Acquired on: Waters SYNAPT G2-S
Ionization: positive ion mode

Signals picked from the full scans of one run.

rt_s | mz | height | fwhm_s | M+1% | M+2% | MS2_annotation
428 | 313.216 | 3.3e3 | 29 | - | - |
428 | 131.086 | 2.9e3 | 38 | - | - |
428 | 171.117 | 2.9e3 | 38 | - | - |
428 | 247.169 | 2.8e3 | 24 | - | - |
428 | 143.085 | 2.7e3 | 12 | - | - |
428 | 177.128 | 2.7e3 | 12 | - | - |
428 | 147.117 | 2.5e3 | 21 | - | - |
428 | 201.164 | 2.4e3 | 38 | - | - |
428 | 211.148 | 2.2e3 | 43 | - | - |
428 | 255.211 | 2.1e3 | 16 | - | - |
428 | 793.551 | 2.0e3 | 45 | - | - |
428 | 423.289 | 1.9e3 | 47 | - | - |
428 | 227.180 | 1.9e3 | 42 | - | - |
432 | 261.110 | 4.9e4 | 17 | 12 | - |
432 | 337.253 | 3.9e4 | 34 | - | - |
432 | 461.308 | 2.9e4 | 21 | 24 | 20 |
432 | 221.115 | 2.1e4 | 12 | - | - |
432 | 549.359 | 1.1e4 | 21 | 28 | - |
432 | 551.199 | 5.4e3 | 25 | - | - |
432 | 556.248 | 3.1e3 | 29 | - | - |
432 | 671.337 | 3.1e3 | 24 | - | - |
432 | 395.241 | 2.5e3 | 24 | - | - |
432 | 533.189 | 2.2e3 | 25 | - | - |
432 | 414.270 | 2.1e3 | 38 | - | - |
432 | 503.262 | 2.0e3 | 21 | - | - |
435 | 391.284 | 1.8e4 | 16 | - | - |
435 | 391.209 | 1.1e4 | 21 | 22 | - |
435 | 375.214 | 7.3e3 | 29 | 24 | - |
435 | 423.199 | 3.0e3 | 16 | - | - |
435 | 487.303 | 3.0e3 | 34 | 29 | - |
435 | 377.230 | 2.3e3 | 33 | - | - |
435 | 117.960 | 1.9e3 | 221 | - | - |
435 | 538.249 | 1.7e3 | 47 | - | - |
440 | 465.284 | 7.8e3 | 26 | - | - |
440 | 485.251 | 5.5e3 | 21 | - | - |
440 | 522.281 | 4.9e3 | 26 | 47 | - |
440 | 181.123 | 4.2e3 | 25 | - | - |
440 | 544.267 | 2.5e3 | 43 | - | - |
440 | 431.300 | 1.7e3 | 25 | - | - |
444 | 462.267 | 3.2e5 | 34 | 26 | - |
444 | 480.277 | 1.2e5 | 34 | 26 | 10 |
444 | 538.280 | 8.3e4 | 34 | 29 | 11 |
444 | 498.287 | 3.7e4 | 34 | 33 | 10 |
444 | 560.262 | 3.4e4 | 34 | 28 | - |
444 | 554.246 | 2.9e4 | 34 | 31 | - |
444 | 520.269 | 1.3e4 | 34 | 35 | - |
444 | 572.217 | 1.3e4 | 34 | 34 | 43 |
444 | 353.247 | 9.5e3 | 21 | - | - |
444 | 389.268 | 8.3e3 | 17 | - | - |
444 | 250.611 | 7.5e3 | 34 | 31 | - |
444 | 371.257 | 7.5e3 | 21 | - | - |
444 | 516.298 | 6.8e3 | 38 | 36 | - |
444 | 280.110 | 6.4e3 | 25 | 33 | - |
444 | 359.219 | 5.5e3 | 26 | - | - |
444 | 570.216 | 5.4e3 | 29 | 41 | - |
444 | 569.211 | 5.4e3 | 25 | - | - |
444 | 502.259 | 5.1e3 | 29 | - | - |
444 | 576.235 | 3.9e3 | 29 | 37 | - |
444 | 227.144 | 3.8e3 | 29 | - | - |
444 | 281.108 | 3.3e3 | 25 | 29 | - |
444 | 277.141 | 2.9e3 | 38 | - | - |
444 | 552.203 | 2.6e3 | 25 | - | - |
444 | 165.070 | 2.2e3 | 42 | - | - |
444 | 279.111 | 2.1e3 | 25 | 45 | - |
444 | 335.236 | 2.0e3 | 33 | - | - |
444 | 219.138 | 1.9e3 | 17 | - | - |
444 | 644.291 | 1.8e3 | 33 | - | - |
444 | 179.086 | 1.7e3 | 29 | - | - |
444 | 536.236 | 1.7e3 | 33 | - | - |
449 | 473.325 | 4.8e4 | 22 | 29 | - | C29H45O5+
449 | 455.315 | 3.9e4 | 17 | 30 | - |
449 | 437.305 | 2.1e4 | 26 | - | - |
449 | 495.307 | 1.6e4 | 26 | - | - |
449 | 419.294 | 1.5e4 | 26 | - | - |
449 | 425.157 | 8.3e3 | 22 | - | - |
449 | 413.266 | 8.2e3 | 38 | - | - |
449 | 209.133 | 6.3e3 | 34 | 20 | - |
449 | 439.320 | 6.3e3 | 22 | 34 | - |
449 | 457.329 | 5.6e3 | 17 | - | - |
449 | 465.268 | 5.3e3 | 26 | - | - |
449 | 469.183 | 5.2e3 | 17 | - | - |
449 | 353.230 | 4.9e3 | 25 | - | - |
449 | 484.249 | 4.6e3 | 29 | - | - |
449 | 407.293 | 4.4e3 | 38 | - | - |
449 | 185.133 | 4.0e3 | 22 | - | - |
449 | 259.597 | 3.7e3 | 25 | 32 | - |
449 | 245.154 | 3.4e3 | 43 | - | - |
449 | 485.324 | 3.3e3 | 21 | - | - |
449 | 187.149 | 3.1e3 | 21 | - | - |
449 | 157.102 | 2.9e3 | 43 | - | - |
449 | 141.070 | 2.9e3 | 43 | - | - |
449 | 395.255 | 2.8e3 | 25 | - | - |
449 | 425.304 | 2.7e3 | 43 | - | - |
449 | 554.207 | 2.4e3 | 25 | - | - |
449 | 152.062 | 2.4e3 | 33 | - | - |
449 | 421.310 | 2.3e3 | 38 | - | - |
449 | 260.595 | 2.1e3 | 21 | - | - |
449 | 155.086 | 2.1e3 | 38 | - | - |
449 | 169.102 | 2.1e3 | 38 | - | - |
449 | 115.055 | 2.0e3 | 38 | - | - |
449 | 381.262 | 1.9e3 | 29 | - | - |
449 | 225.164 | 1.8e3 | 25 | - | - |
449 | 429.301 | 1.8e3 | 17 | - | - |
449 | 221.154 | 1.8e3 | 29 | - | - |
453 | 413.306 | 3.9e3 | 29 | 24 | - |
457 | 279.157 | 6.9e4 | 16 | - | - |
457 | 405.187 | 1.2e4 | 24 | - | - |
457 | 379.245 | 5.0e3 | 16 | - | - |
457 | 233.154 | 3.8e3 | 29 | - | - |
457 | 291.157 | 2.1e3 | 42 | - | - |
461 | 263.129 | 7.3e4 | 21 | - | - |
461 | 415.321 | 5.1e3 | 21 | - | - |
461 | 784.582 | 2.9e3 | 67 | - | - |
465 | 263.164 | 5.2e3 | 16 | - | - |
465 | 595.284 | 3.9e3 | 41 | 31 | - |
465 | 555.290 | 2.6e3 | 41 | 31 | - |
465 | 277.178 | 2.1e3 | 34 | - | - |
465 | 149.133 | 1.7e3 | 72 | - | - |
470 | 441.336 | 5.5e3 | 17 | - | - |
470 | 141.984 | 3.5e3 | 160 | - | - |
470 | 335.220 | 2.5e3 | 59 | - | - |
473 | 445.294 | 3.6e4 | 21 | 29 | - |
473 | 269.226 | 1.1e4 | 17 | - | - |
473 | 389.193 | 7.8e3 | 22 | - | - |
473 | 655.344 | 4.4e3 | 33 | 32 | - |
473 | 411.288 | 3.9e3 | 17 | - | - |
473 | 469.293 | 2.7e3 | 33 | - | - |
473 | 133.064 | 2.6e3 | 135 | - | - |
473 | 264.268 | 1.9e3 | 21 | - | - |
478 | 437.304 | 6.8e3 | 12 | - | - |
478 | 303.195 | 2.4e3 | 13 | - | - |
478 | 441.298 | 2.2e3 | 21 | - | - |
478 | 293.209 | 2.0e3 | 17 | - | - |
478 | 449.324 | 1.9e3 | 17 | - | - |
482 | 359.220 | 5.4e3 | 21 | 9 | - |
482 | 361.164 | 2.7e3 | 29 | - | - |
482 | 387.177 | 2.0e3 | 38 | - | - |
487 | 437.193 | 1.1e5 | 21 | - | - |
487 | 139.988 | 8.4e3 | 160 | 8 | - |
487 | 119.086 | 7.8e3 | 16 | - | - |
487 | 492.306 | 6.3e3 | 24 | - | - |
490 | 345.167 | 3.7e4 | 17 | - | - |
490 | 643.283 | 2.2e4 | 50 | 32 | 23 |
490 | 570.281 | 8.1e3 | 59 | 37 | 14 |
490 | 337.235 | 7.5e3 | 17 | - | - |
490 | 279.124 | 5.1e3 | 26 | - | - |
490 | 603.291 | 4.5e3 | 75 | 36 | - |
490 | 659.255 | 2.9e3 | 59 | - | - |
490 | 665.265 | 2.9e3 | 68 | 34 | - |
490 | 476.276 | 2.6e3 | 24 | - | - |
490 | 639.281 | 1.8e3 | 41 | - | - |
494 | 500.275 | 2.2e4 | 35 | 26 | - |
494 | 361.235 | 1.9e4 | 16 | - | - |
494 | 565.310 | 1.5e4 | 16 | - | - |
494 | 385.234 | 1.1e4 | 17 | - | - |
494 | 441.334 | 7.2e3 | 12 | - | - |
494 | 303.232 | 5.0e3 | 21 | - | - |
494 | 100.957 | 4.5e3 | 164 | - | - |
494 | 423.324 | 3.6e3 | 33 | - | - |
494 | 581.307 | 2.1e3 | 68 | 44 | - |
494 | 285.221 | 2.0e3 | 29 | - | - |
499 | 463.304 | 5.6e3 | 29 | - | - |
499 | 621.300 | 5.5e3 | 85 | 34 | - |
499 | 115.964 | 3.8e3 | 217 | - | - |
499 | 546.281 | 3.8e3 | 76 | 35 | - |
499 | 124.965 | 3.2e3 | 145 | - | - |
499 | 526.312 | 2.7e3 | 29 | - | - |
499 | 401.193 | 2.0e3 | 17 | - | - |
499 | 321.242 | 2.0e3 | 17 | - | - |
499 | 592.263 | 2.0e3 | 63 | 42 | - |
503 | 295.101 | 9.7e4 | 12 | - | - |
503 | 623.315 | 1.5e4 | 50 | 32 | - |
503 | 583.322 | 1.2e4 | 47 | 36 | - |
503 | 343.245 | 1.2e4 | 12 | - | - |
503 | 341.305 | 8.0e3 | 68 | - | - |
503 | 464.282 | 6.4e3 | 68 | - | - |
503 | 397.310 | 5.3e3 | 21 | - | - |
503 | 415.319 | 4.3e3 | 14 | - | - |
503 | 619.282 | 1.7e3 | 64 | - | - |
508 | 494.323 | 4.4e5 | 17 | 23 | - |
508 | 385.273 | 2.5e5 | 17 | 23 | - |
508 | 516.305 | 7.8e4 | 17 | 26 | - |
508 | 457.231 | 1.4e4 | 17 | - | - |
508 | 359.240 | 8.8e3 | 21 | - | - |
508 | 533.283 | 3.7e3 | 26 | - | - |
508 | 522.285 | 1.9e3 | 47 | - | - |
511 | 521.342 | 1.5e6 | 17 | - | - |
511 | 545.341 | 9.1e5 | 13 | - | - |
511 | 361.273 | 7.7e5 | 17 | 22 | - |
511 | 184.074 | 7.6e5 | 17 | 5 | - |
511 | 542.320 | 5.6e5 | 13 | 25 | - |
511 | 566.320 | 3.0e5 | 13 | - | - |
511 | 337.273 | 1.5e5 | 17 | 21 | - |
511 | 524.273 | 8.4e4 | 26 | - | - |
511 | 125.000 | 2.3e4 | 21 | - | - |
511 | 547.347 | 1.8e4 | 26 | - | - |
511 | 269.226 | 1.7e4 | 17 | - | - |
511 | 203.180 | 1.1e4 | 26 | - | - |
511 | 240.099 | 8.7e3 | 21 | - | - |
511 | 548.295 | 8.6e3 | 17 | 56 | - |
